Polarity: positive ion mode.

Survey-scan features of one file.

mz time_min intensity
660.484 16.86 5.0e1
519.129 16.86 5.0e1
456.438 16.86 3.6e1
532.470 16.87 1.0e2
503.421 16.87 9.1e1
599.515 16.87 8.3e1
644.597 16.87 8.0e1
555.453 16.87 7.8e1
686.536 16.87 6.9e1
514.419 16.87 5.2e1
470.454 16.87 5.0e1
355.284 16.87 4.5e1
368.302 16.87 4.2e1
648.621 16.88 1.2e2
588.531 16.88 1.1e2
537.505 16.88 1.1e2
493.420 16.88 1.1e2
547.472 16.88 1.0e2
530.438 16.88 9.9e1
650.642 16.88 9.2e1
575.505 16.88 9.1e1
539.518 16.88 8.9e1
415.302 16.88 8.8e1
526.517 16.88 7.5e1
544.468 16.88 7.3e1
433.352 16.88 4.7e1
460.368 16.88 4.5e1
195.124 16.88 4.1e1
322.297 16.88 3.3e1
659.522 16.89 1.1e2
626.531 16.89 1.0e2
703.540 16.89 9.0e1
744.576 16.89 8.5e1
772.586 16.89 6.7e1
394.339 16.89 6.5e1
476.402 16.89 6.2e1
471.357 16.89 5.9e1
786.602 16.89 4.4e1
591.539 16.90 1.1e2
662.618 16.90 9.9e1
617.473 16.90 7.5e1
490.420 16.90 6.7e1
708.652 16.90 5.4e1
583.586 16.90 5.1e1
733.544 16.90 4.0e1
527.427 16.90 1.1e2
581.563 16.90 1.0e2
549.490 16.90 1.0e2
459.343 16.90 9.1e1
530.448 16.90 8.5e1
439.388 16.90 8.3e1
380.317 16.90 7.8e1
217.109 16.90 7.3e1
502.420 16.90 6.8e1
727.601 16.90 6.7e1
507.443 16.91 1.0e2
475.381 16.91 7.7e1
291.256 16.91 5.9e1
498.489 16.91 5.3e1
707.484 16.91 5.0e1
570.590 16.91 4.8e1
720.709 16.91 4.3e1
557.446 16.92 1.2e2
565.527 16.92 9.1e1
512.511 16.92 7.7e1
624.528 16.92 7.5e1
450.395 16.92 6.9e1
397.337 16.92 5.6e1
433.344 16.92 5.2e1
492.436 16.93 1.0e2
554.552 16.93 9.9e1
395.329 16.93 4.6e1
718.694 16.93 4.5e1
511.387 16.93 4.5e1
146.981 16.93 4.0e1
215.128 16.93 3.6e1
698.593 16.94 1.1e2
789.455 16.95 1.1e2
436.370 16.95 6.6e1
652.660 16.95 5.3e1
761.204 16.95 4.5e1
721.613 16.95 4.1e1
653.660 16.95 3.6e1
479.410 16.95 9.2e1
569.457 16.95 8.6e1
481.431 16.95 7.7e1
722.584 16.95 7.1e1
489.333 16.95 6.7e1
715.605 16.95 6.6e1
470.448 16.95 4.3e1
778.538 16.96 1.1e2
738.462 16.96 9.1e1
533.471 16.96 7.5e1
660.491 16.96 6.5e1
743.425 16.96 6.4e1
380.322 16.97 7.1e1
672.506 16.97 6.3e1
717.567 16.97 6.2e1
583.577 16.97 6.1e1
582.470 16.97 6.0e1
